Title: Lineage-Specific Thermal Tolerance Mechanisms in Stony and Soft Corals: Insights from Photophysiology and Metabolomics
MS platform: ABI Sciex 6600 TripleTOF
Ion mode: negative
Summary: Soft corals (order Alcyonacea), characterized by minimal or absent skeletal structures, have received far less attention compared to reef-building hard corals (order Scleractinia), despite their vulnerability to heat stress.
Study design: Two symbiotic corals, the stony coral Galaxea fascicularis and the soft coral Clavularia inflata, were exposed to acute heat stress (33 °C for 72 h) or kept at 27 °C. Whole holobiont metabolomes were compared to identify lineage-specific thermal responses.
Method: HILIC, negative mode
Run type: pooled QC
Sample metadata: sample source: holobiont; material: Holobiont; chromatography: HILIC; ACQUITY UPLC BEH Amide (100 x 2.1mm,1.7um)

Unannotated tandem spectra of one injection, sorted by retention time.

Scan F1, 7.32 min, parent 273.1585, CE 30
msms = [(116.930,100),(145.102,33),(158.132,14),(123.053,14),(172.969,9),(236.855,7),(99.926,7),(188.937,6),(127.053,5),(176.896,4)]

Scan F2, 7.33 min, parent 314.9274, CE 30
msms = [(116.932,100),(61.988,48),(188.943,38),(223.030,31),(248.974,11),(214.964,10),(114.936,7)]

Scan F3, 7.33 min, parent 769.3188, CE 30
msms = [(265.147,100)]

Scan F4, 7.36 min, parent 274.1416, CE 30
msms = [(145.095,100),(145.062,51),(117.929,43),(159.898,31),(212.142,25),(116.931,25),(128.036,23),(186.163,18),(177.901,15),(127.052,13)]

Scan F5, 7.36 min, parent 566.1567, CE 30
msms = [(61.988,100)]

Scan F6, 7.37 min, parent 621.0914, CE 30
msms = [(116.926,100),(141.019,27),(59.015,17)]

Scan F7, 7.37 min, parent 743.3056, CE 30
msms = [(743.312,100),(59.016,5)]

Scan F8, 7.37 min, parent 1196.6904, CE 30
msms = [(1196.695,100),(1196.633,8)]

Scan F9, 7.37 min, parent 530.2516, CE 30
msms = [(530.244,100),(313.154,21),(512.256,18),(59.016,15),(185.064,11),(269.151,6)]

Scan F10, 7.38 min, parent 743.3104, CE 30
msms = [(743.304,100),(726.279,2)]

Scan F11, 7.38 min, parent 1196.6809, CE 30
msms = [(1196.689,100),(1196.742,9),(1196.633,5),(1196.774,4)]

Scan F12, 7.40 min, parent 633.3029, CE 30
msms = [(633.303,100),(569.301,14),(615.273,2)]

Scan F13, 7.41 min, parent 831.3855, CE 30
msms = [(831.388,100),(813.371,23),(640.238,4),(813.410,2),(542.256,2),(769.333,1),(734.735,1)]

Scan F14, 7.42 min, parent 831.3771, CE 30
msms = [(813.376,100),(640.255,16),(725.391,8),(693.002,6),(141.021,5)]

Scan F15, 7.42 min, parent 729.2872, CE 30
msms = [(729.286,100),(670.268,4),(711.443,2)]

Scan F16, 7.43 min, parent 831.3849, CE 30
msms = [(831.392,100),(813.365,7),(542.265,3),(813.390,3),(813.423,1),(640.284,1),(640.247,1)]

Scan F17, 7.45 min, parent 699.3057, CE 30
msms = [(699.306,100),(681.298,22),(681.272,12),(456.226,3),(439.188,3),(141.017,3),(543.189,2),(536.211,2),(265.146,1),(270.157,1)]

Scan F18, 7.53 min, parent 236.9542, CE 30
msms = [(158.960,100),(61.988,93),(116.929,35),(114.969,13),(218.865,11),(176.969,10),(134.961,6),(62.986,5),(144.905,5),(99.926,4)]

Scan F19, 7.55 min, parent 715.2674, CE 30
msms = [(675.339,100),(653.779,98),(697.280,81),(698.238,61),(584.204,56),(622.198,38),(621.771,38),(141.017,27),(635.437,19),(59.012,10)]

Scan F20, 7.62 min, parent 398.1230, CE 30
msms = [(61.989,100),(379.868,18),(326.833,11),(59.015,4)]

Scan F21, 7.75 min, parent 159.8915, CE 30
msms = [(59.014,100),(99.926,12),(142.890,10),(60.018,7),(61.992,3),(60.029,3)]

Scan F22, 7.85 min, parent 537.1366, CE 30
msms = [(537.140,100),(279.059,26),(519.130,22),(408.098,8),(128.036,5),(390.096,5),(475.130,3),(482.826,2),(408.117,2),(390.076,2)]

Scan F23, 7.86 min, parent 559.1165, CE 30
msms = [(559.117,100),(515.134,6),(541.114,5),(279.061,3),(430.080,2),(279.046,1),(59.015,1)]

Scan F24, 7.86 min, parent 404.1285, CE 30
msms = [(128.035,100)]

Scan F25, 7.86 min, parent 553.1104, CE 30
msms = [(553.110,100),(424.065,21),(295.026,20),(535.113,9),(424.113,8),(535.085,7),(535.155,7),(318.075,7),(447.138,7),(128.035,2)]

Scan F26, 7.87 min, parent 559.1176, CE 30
msms = [(559.122,100),(430.095,6),(541.133,4),(430.073,4),(541.093,2),(541.109,2)]

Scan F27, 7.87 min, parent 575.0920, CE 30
msms = [(531.137,100)]

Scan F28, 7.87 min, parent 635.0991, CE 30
msms = [(635.099,100),(575.081,53),(537.131,17),(575.108,13),(617.078,5),(537.158,4)]

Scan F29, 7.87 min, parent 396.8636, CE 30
msms = [(59.013,100)]

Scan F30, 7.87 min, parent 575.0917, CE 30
msms = [(575.090,100),(531.104,12)]

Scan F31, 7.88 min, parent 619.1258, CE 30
msms = [(559.112,100),(559.126,95),(557.446,53),(619.129,33),(556.763,32)]

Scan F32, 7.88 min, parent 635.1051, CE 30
msms = [(575.083,100),(537.132,64),(575.106,51),(531.077,30),(179.064,9),(617.092,5),(179.057,3)]

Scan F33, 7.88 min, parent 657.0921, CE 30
msms = [(597.076,100),(559.117,9)]

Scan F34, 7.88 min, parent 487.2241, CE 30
msms = [(487.218,100),(470.184,98),(265.148,92),(224.064,85),(356.154,64)]

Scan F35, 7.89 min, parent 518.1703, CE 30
msms = [(518.164,100),(500.163,92),(266.143,86),(128.037,40),(240.064,36),(130.041,27)]

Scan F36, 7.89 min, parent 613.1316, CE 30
msms = [(553.115,100),(535.108,9),(553.148,4)]

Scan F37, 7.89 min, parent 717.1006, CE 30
msms = [(657.074,100),(717.091,52),(657.096,25)]

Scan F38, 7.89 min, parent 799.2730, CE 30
msms = [(739.259,100),(739.227,92),(739.272,46)]

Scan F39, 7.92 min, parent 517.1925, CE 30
msms = [(128.035,100),(239.068,51),(265.147,47),(241.073,43),(240.069,32),(499.166,28),(129.037,24),(130.041,20),(499.147,16),(481.148,8)]

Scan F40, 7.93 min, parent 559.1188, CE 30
msms = [(559.125,100),(430.079,10),(301.037,6),(541.119,5),(265.160,4),(390.084,3),(478.999,2),(515.123,1),(128.036,1)]

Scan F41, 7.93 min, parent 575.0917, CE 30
msms = [(575.084,100),(512.861,16),(531.085,16),(406.092,14),(557.096,11),(531.099,5),(512.794,5)]

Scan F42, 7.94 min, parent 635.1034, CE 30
msms = [(575.094,100),(531.109,15),(617.111,13),(537.125,12)]

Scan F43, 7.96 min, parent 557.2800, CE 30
msms = [(557.278,100),(540.260,12),(283.140,10),(522.276,9),(283.157,6),(141.019,6),(494.847,3),(476.751,3),(59.012,2)]

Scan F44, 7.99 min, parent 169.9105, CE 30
msms = [(78.959,100)]

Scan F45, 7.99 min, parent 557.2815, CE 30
msms = [(557.283,100),(59.016,3)]

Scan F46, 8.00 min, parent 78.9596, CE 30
msms = [(78.959,100),(62.965,24),(61.965,11),(59.968,1)]

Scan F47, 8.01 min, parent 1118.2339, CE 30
msms = [(1118.247,100),(934.290,1),(1038.294,1),(998.943,1)]

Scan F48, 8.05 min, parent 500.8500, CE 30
msms = [(154.984,100),(141.025,72),(155.286,50),(59.012,31),(154.616,25)]

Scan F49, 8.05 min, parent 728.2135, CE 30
msms = [(728.215,100),(61.989,17),(59.014,1)]

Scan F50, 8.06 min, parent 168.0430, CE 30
msms = [(121.943,100)]

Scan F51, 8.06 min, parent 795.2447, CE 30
msms = [(795.239,100),(795.393,4)]

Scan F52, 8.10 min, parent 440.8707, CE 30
msms = [(265.145,100),(267.146,65),(422.868,36),(378.851,26),(378.930,26),(314.974,23),(378.825,17),(266.150,11),(396.902,9)]

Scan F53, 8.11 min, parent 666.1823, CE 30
msms = [(666.182,100),(648.174,13),(604.773,4),(648.124,3),(161.049,3)]

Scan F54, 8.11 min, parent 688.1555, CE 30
msms = [(688.160,100),(688.144,69),(688.389,50)]

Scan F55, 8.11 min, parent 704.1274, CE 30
msms = [(704.125,100),(59.013,3)]

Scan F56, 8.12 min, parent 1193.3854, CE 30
msms = [(1133.372,100)]

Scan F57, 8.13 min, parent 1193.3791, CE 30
msms = [(1133.371,100),(1133.258,2)]

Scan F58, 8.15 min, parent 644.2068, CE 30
msms = [(644.206,100),(128.036,3),(626.174,3),(225.275,1),(257.073,1),(626.223,1),(542.371,1),(227.235,1),(225.915,1),(226.112,1)]

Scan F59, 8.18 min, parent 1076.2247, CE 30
msms = [(1076.228,100),(952.548,4),(141.014,3),(145.064,1)]

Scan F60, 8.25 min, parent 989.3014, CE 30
msms = [(827.274,100),(869.294,65),(871.307,54),(809.249,42),(707.230,39),(971.334,34),(869.260,22),(665.215,19),(665.237,19)]

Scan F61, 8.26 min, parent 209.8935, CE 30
msms = [(78.959,100),(158.927,23),(80.965,7),(62.966,6),(59.014,3)]

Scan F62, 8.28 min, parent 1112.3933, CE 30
msms = [(993.339,100),(951.333,92),(1011.337,80),(1011.369,46),(951.359,37),(228.146,20),(526.167,13),(1019.318,13),(1011.408,13),(993.360,11)]

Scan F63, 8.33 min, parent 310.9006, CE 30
msms = [(274.884,100),(232.926,50),(214.913,17),(292.900,9),(222.932,6),(250.894,3)]

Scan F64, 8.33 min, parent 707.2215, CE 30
msms = [(704.989,100),(59.016,87),(131.037,65),(564.892,45)]

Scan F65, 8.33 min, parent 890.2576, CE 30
msms = [(890.271,100),(61.988,7)]

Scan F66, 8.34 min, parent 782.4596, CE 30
msms = [(782.466,100),(764.796,4),(740.470,3),(711.535,3),(689.715,2),(685.759,2),(680.722,2),(662.364,2),(244.902,1),(243.061,1)]

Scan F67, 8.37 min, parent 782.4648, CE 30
msms = [(782.462,100),(720.780,5),(764.326,2),(698.758,2),(729.768,2),(716.159,2),(764.718,1),(59.013,1)]

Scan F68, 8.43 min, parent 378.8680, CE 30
msms = [(360.927,100),(59.014,85),(272.879,69),(316.891,69),(300.855,68),(342.830,67),(360.861,62),(316.833,59),(272.899,54),(298.949,46)]

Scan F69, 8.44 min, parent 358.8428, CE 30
msms = [(260.862,100),(59.014,63),(217.002,58),(340.827,56),(201.024,55),(173.013,28),(278.853,27),(280.893,26),(296.865,18),(252.879,17)]

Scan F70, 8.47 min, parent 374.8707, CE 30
msms = [(217.003,100),(276.846,90),(173.016,89),(59.014,60),(232.894,52),(356.882,51),(296.901,35),(260.868,33),(217.029,30),(314.881,24)]

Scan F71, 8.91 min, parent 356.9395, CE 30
msms = [(250.901,100),(230.957,78),(256.990,46),(61.989,45),(256.927,39),(59.015,35),(276.840,27),(257.928,25),(320.888,23),(338.844,23)]

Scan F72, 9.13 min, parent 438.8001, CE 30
msms = [(265.147,100)]

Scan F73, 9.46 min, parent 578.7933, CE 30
msms = [(560.873,100),(498.774,96),(524.866,77),(59.015,77),(141.023,29),(534.787,28),(560.733,15),(542.851,14),(238.896,9)]

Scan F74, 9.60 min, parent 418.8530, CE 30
msms = [(340.823,100),(358.837,67),(340.845,66),(276.929,52),(356.869,45),(374.877,42),(238.892,38),(227.232,33),(400.875,32),(319.890,28)]

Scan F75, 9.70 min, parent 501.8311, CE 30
msms = [(43.001,100),(501.833,85)]

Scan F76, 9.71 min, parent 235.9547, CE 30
msms = [(61.989,100)]

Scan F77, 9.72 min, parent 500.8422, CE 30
msms = [(420.829,100),(59.014,77),(380.841,76),(482.843,21),(464.755,21),(400.863,20)]

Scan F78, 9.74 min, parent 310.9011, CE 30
msms = [(274.881,100),(232.925,3)]

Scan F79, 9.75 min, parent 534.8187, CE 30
msms = [(516.807,100),(480.838,48),(498.782,42),(498.822,39),(456.872,28),(489.830,19),(454.799,19),(418.853,18),(416.825,18),(374.844,13)]

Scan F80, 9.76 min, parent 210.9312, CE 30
msms = [(160.898,100),(154.948,76),(144.057,63),(142.973,58),(143.833,42),(141.908,42),(156.941,33),(144.841,21),(136.940,20),(130.948,20)]

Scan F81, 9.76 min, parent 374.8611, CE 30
msms = [(320.873,100),(356.857,63),(338.828,62),(296.875,58),(338.875,21),(59.012,9)]

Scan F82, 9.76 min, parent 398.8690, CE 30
msms = [(336.869,100),(362.851,47),(398.870,44),(298.894,38),(362.843,21),(318.893,19),(296.863,9),(59.020,4)]

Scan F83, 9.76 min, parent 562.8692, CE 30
msms = [(471.953,100),(508.821,55),(339.902,54),(248.969,29),(339.923,23),(526.824,21),(526.845,14),(145.094,4)]

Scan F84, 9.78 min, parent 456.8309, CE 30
msms = [(420.842,100),(438.841,36),(420.873,36),(336.895,32),(43.002,11),(59.015,8),(42.007,7)]

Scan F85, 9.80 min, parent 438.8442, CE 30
msms = [(265.147,100),(402.843,2)]

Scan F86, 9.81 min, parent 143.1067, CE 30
msms = [(61.017,100)]

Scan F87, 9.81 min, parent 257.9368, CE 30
msms = [(239.920,100),(214.920,27)]

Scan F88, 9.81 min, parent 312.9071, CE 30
msms = [(276.880,100),(258.918,40),(276.902,30)]

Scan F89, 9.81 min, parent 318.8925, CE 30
msms = [(274.868,100)]

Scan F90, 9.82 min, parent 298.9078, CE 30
msms = [(280.903,100),(214.916,78),(280.922,43),(226.955,34),(227.237,24),(225.284,24),(262.901,21),(227.083,19),(225.962,10),(223.049,10)]

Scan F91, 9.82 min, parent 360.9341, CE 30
msms = [(265.142,100),(342.869,32),(59.015,28),(276.892,21),(342.882,17),(96.962,16),(198.918,13),(137.941,11),(43.001,6),(61.986,2)]

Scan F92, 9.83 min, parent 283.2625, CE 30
msms = [(248.984,100),(61.987,36)]

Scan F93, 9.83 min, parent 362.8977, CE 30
msms = [(238.904,100),(59.016,54),(43.000,14)]

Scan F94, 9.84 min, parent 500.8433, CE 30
msms = [(482.814,100),(438.947,95),(400.834,68),(446.868,48),(464.822,37)]

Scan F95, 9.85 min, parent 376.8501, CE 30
msms = [(340.873,100),(358.873,36),(274.879,20),(116.929,12),(292.896,11),(314.874,11),(296.862,9),(340.843,7),(203.097,5),(340.911,4)]

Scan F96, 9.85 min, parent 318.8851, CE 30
msms = [(282.954,100),(238.890,71),(145.063,58),(145.101,27),(216.922,26),(300.965,23),(196.900,19),(145.092,16),(42.999,16),(127.051,15)]

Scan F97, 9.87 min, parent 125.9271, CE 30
msms = [(41.999,100),(61.988,8),(95.951,7),(63.992,6),(125.929,6)]

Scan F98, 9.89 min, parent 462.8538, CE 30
msms = [(444.836,100),(426.858,87),(384.889,79),(444.857,77),(382.856,36),(444.913,35),(344.881,34),(426.807,30),(341.855,27),(426.883,23)]

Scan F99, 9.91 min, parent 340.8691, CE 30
msms = [(280.899,100),(278.882,100),(248.982,94),(61.988,75),(304.863,62),(304.951,62),(220.892,53),(220.912,53),(304.941,21)]

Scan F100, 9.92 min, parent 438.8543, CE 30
msms = [(265.147,100),(402.838,3),(384.835,2)]
